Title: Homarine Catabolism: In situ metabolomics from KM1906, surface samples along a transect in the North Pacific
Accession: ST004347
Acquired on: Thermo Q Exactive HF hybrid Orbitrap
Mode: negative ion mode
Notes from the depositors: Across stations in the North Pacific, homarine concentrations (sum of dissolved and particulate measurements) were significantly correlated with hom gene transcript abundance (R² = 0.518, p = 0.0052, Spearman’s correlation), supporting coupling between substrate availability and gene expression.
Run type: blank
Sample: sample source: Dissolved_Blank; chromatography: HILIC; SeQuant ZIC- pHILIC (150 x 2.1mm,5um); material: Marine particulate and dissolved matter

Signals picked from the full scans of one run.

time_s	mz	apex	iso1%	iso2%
142	166.054	1.4e6	7	-
142	154.947	9.3e5	-	-
145	61.987	2.8e6	-	-
147	61.001	3.1e5	-	-
148	106.040	1.9e6	5	-
148	91.029	3.0e5	-	-
149	107.035	4.6e5	-	-
150	232.925	4.5e5	-	-
151	95.979	6.9e5	-	-
151	194.939	3.7e5	-	-
154	76.969	1.3e6	-	-
156	61.017	5.2e5	-	-
157	173.957	3.1e5	15	-
167	61.987	2.9e6	-	-
167	106.040	1.7e6	7	-
172	83.024	6.3e5	-	-
173	106.040	2.5e6	-	-
173	139.965	1.5e6	-	-
173	107.035	5.6e5	-	-
173	109.040	4.3e5	-	-
173	91.029	3.1e5	-	-
177	129.060	5.3e6	6	-
177	95.979	7.1e5	-	-
182	106.040	1.9e6	-	-
183	76.969	1.3e6	-	-
190	61.001	3.9e5	-	-
193	61.017	4.4e5	-	-
195	95.979	7.0e5	-	-
199	106.040	2.6e6	6	-
199	107.035	5.5e5	-	-
199	132.056	4.6e5	-	-
200	76.969	1.3e6	-	-
201	95.979	6.9e5	-	-
201	228.033	3.2e5	-	-
202	96.976	5.4e5	-	-
205	138.019	3.2e5	-	-
205	95.979	7.3e5	-	-
206	200.002	6.4e5	11	-
212	61.018	4.8e5	-	-
213	211.912	3.3e5	-	-
214	61.017	6.3e5	-	-
215	136.990	3.5e5	-	-
216	76.969	1.4e6	-	-
217	95.979	6.7e5	-	-
218	115.025	5.0e5	-	-
218	229.993	3.3e5	-	-
220	227.997	7.3e6	9	-
224	61.017	6.6e5	8	-
226	61.017	6.3e5	8	-
228	114.019	2.1e6	-	-
228	215.002	3.8e5	-	-
229	115.026	3.8e6	3	-
229	61.987	2.6e6	-	-
229	106.040	2.0e6	-	-
229	109.040	4.8e5	-	-
229	107.035	4.6e5	-	-
229	91.029	3.3e5	-	-
230	132.056	3.1e5	-	-
236	83.024	8.3e5	-	-
236	107.035	3.8e5	-	-
239	214.080	4.3e5	-	-
241	106.040	1.8e6	-	-
241	135.944	4.1e5	-	-
243	76.969	1.3e6	-	-
244	61.017	5.7e5	-	-
245	115.039	4.6e5	-	-
246	61.987	2.6e6	-	-
255	106.040	1.9e6	-	-
255	107.035	3.8e5	-	-
260	61.017	5.3e5	-	-
260	211.912	3.2e5	-	-
262	106.040	2.4e6	-	-
262	107.035	5.0e5	-	-
262	109.040	4.3e5	-	-
262	132.056	3.5e5	-	-
264	61.987	2.6e6	-	-
266	95.979	7.3e5	-	-
267	76.969	1.3e6	-	-
270	61.987	2.6e6	-	-
273	61.987	2.6e6	-	-
274	94.029	8.4e5	-	-
275	96.976	5.1e5	-	-
275	83.035	4.3e5	-	-
279	94.029	1.0e6	-	-
282	227.997	7.9e5	-	-
283	61.000	3.5e5	-	-
286	107.035	3.1e5	-	-
287	94.029	1.0e6	7	-
288	210.059	4.4e5	-	-
289	126.904	1.0e6	-	-
289	73.028	5.0e5	-	-
289	93.033	3.5e5	-	-
290	76.969	1.2e6	-	-
291	248.973	7.8e6	-	-
292	61.001	4.0e5	-	-
294	61.018	5.8e5	-	-
295	211.912	3.9e5	-	-
296	106.040	2.2e6	-	-
296	91.029	3.1e5	-	-
298	87.044	4.2e5	-	-
